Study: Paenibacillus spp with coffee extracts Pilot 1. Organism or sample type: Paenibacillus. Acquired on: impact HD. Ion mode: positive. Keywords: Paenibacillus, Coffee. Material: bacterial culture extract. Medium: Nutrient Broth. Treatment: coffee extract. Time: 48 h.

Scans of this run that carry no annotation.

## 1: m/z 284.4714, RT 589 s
strong (>30%): 110.044 156.055 211.101
medium (5-30%): 70.031 83.029 84.050 93.016 111.046 112.060 115.059 129.077 152.046 162.082 169.077 185.083 194.072 207.107 217.090 228.129 231.109 235.103
weak (<5%): 95.031 98.945 124.060 136.062 138.042 166.037 176.098 191.110 212.103 232.107 236.107 241.010 249.131 253.114 266.153

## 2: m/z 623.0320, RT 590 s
strong (>30%): 477.985 540.004 558.015 623.032
medium (5-30%): 269.923 287.936 289.931 329.947 331.944 351.952 353.946 393.964 413.970 415.966 455.983 457.980 475.990 541.005
weak (<5%): 125.966 204.956 274.920 290.916 291.927 309.941 311.937 333.940 349.957 352.935 373.956 391.967 395.961 478.983

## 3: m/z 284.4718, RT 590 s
strong (>30%): 110.043 156.054 211.101
medium (5-30%): 70.032 95.031 111.047 115.059 152.048 162.080 169.077 185.083 207.106 228.128 231.109 235.103 253.114
weak (<5%): 83.030 84.049 93.015 98.946 112.060 120.056 129.076 130.026 138.040 151.065 155.063 157.057 166.040 176.100 189.095 212.104 217.092 236.106 249.125 266.158

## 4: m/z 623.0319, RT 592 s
strong (>30%): 477.985 540.004 558.015 623.031
medium (5-30%): 289.930 331.943 333.940 351.951 393.963 413.970 415.967 455.983 457.980 475.989 541.006
weak (<5%): 125.966 269.923 287.935 290.915 291.927 292.912 309.940 311.936 329.948 349.955 352.937 353.947 373.957 391.967 395.960 411.976 478.982

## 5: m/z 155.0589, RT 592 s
strong (>30%): 70.032 72.904 90.918 127.061 155.059
medium (5-30%): 67.901 74.903 82.033 98.030 98.949 100.917 107.946 108.931 109.047 113.935 132.934 150.945

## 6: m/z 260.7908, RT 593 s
strong (>30%): 98.946 110.043 116.959 156.054
medium (5-30%): 70.032 93.015 102.938 104.036 111.047 112.060 120.053 130.977 134.971 139.979 152.984 157.990 158.973 162.080 176.987 195.068 207.107 235.104
weak (<5%): 83.028 84.053 99.949 127.062 135.064 139.073 140.058 148.991 157.058 166.041 174.079 194.999 217.038 217.095

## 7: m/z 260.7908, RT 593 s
strong (>30%): 98.946 110.043 116.959 156.053
medium (5-30%): 70.032 84.050 104.965 112.061 120.054 134.970 148.988 152.985 157.085 157.992 158.973 162.082 166.041 176.986 190.077 194.998 200.963 207.107 235.103 249.131 253.114
weak (<5%): 82.033 100.947 117.963 125.046 130.977 136.050 138.041 138.970 195.073 236.107 237.053

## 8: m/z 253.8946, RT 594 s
strong (>30%): 110.043
medium (5-30%): 70.032 84.049 86.065 98.946 111.047 112.060 116.958 129.076 132.934 142.930 148.990 150.947 152.983 155.953 156.055 173.964 176.099 183.129 231.108
weak (<5%): 83.029 93.012 95.030 111.956 130.938 130.976 138.041 167.096 168.959 172.923 177.014 195.093 197.109 214.003 232.112 249.118

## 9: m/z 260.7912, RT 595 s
strong (>30%): 98.946 110.043 116.959
medium (5-30%): 70.031 83.028 99.948 112.059 120.054 130.975 134.972 138.041 148.989 156.056 157.089 158.976 162.081 176.988 195.000 195.070 207.108 235.105
weak (<5%): 81.015 95.030 111.051 112.961 139.977 152.983 155.069 163.081 166.038 167.001 189.094 191.110 213.011 217.093 249.134

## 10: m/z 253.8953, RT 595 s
strong (>30%): 84.049 110.043 156.053
medium (5-30%): 70.032 71.034 83.030 86.065 93.015 98.946 111.047 111.955 112.058 122.045 129.076 132.934 136.996 138.042 142.931 148.992 150.946 155.006 155.952 157.058 173.963 176.096 183.127 191.099 195.065 195.094 197.110 231.107 249.119
weak (<5%): 120.054 138.076 168.960 191.954

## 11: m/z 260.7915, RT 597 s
strong (>30%): 98.946 110.043 116.959 156.054
medium (5-30%): 70.031 93.013 104.962 120.053 130.975 134.971 148.988 158.976 162.079 166.040 176.989 195.001 207.106 235.104 249.126 253.113
weak (<5%): 83.030 91.022 95.031 98.032 104.038 111.046 129.077 138.040 152.986 155.067 157.990 166.998 180.020 195.069 200.964 217.041

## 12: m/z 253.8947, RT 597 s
strong (>30%): 84.049 110.043 132.933 150.945 156.054 231.107
medium (5-30%): 70.032 82.022 86.065 93.015 98.946 111.047 112.059 116.956 129.078 130.975 134.973 138.041 142.929 148.990 155.951 162.078 173.965 176.098 177.011 189.999 195.070 195.097 197.109 235.104 249.116
weak (<5%): 98.031 111.954 152.986 174.949 195.028

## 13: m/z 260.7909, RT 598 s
strong (>30%): 98.946 110.043 116.959
medium (5-30%): 70.033 112.060 120.056 130.976 134.972 156.055 158.975 162.081 176.988 194.997 235.101
weak (<5%): 83.031 84.051 93.013 98.034 99.949 102.940 104.037 111.052 117.963 118.957 136.054 138.042 139.978 148.992 150.944 152.985 155.025 175.097 178.025 195.068 200.961 207.105

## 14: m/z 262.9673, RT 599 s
strong (>30%): 98.946 110.043 116.959
medium (5-30%): 70.031 83.028 93.015 97.962 99.950 111.049 112.058 120.055 134.969 136.051 150.941 152.984 155.061 156.054 157.056 162.079 162.997 166.043 170.048 195.083 219.006 235.103

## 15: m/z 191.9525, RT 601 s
strong (>30%): 138.042
medium (5-30%): 110.044 123.016
weak (<5%): 83.029 109.012

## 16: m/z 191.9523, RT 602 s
strong (>30%): 138.042
medium (5-30%): 83.029 110.043 123.017
weak (<5%): 69.010 109.011
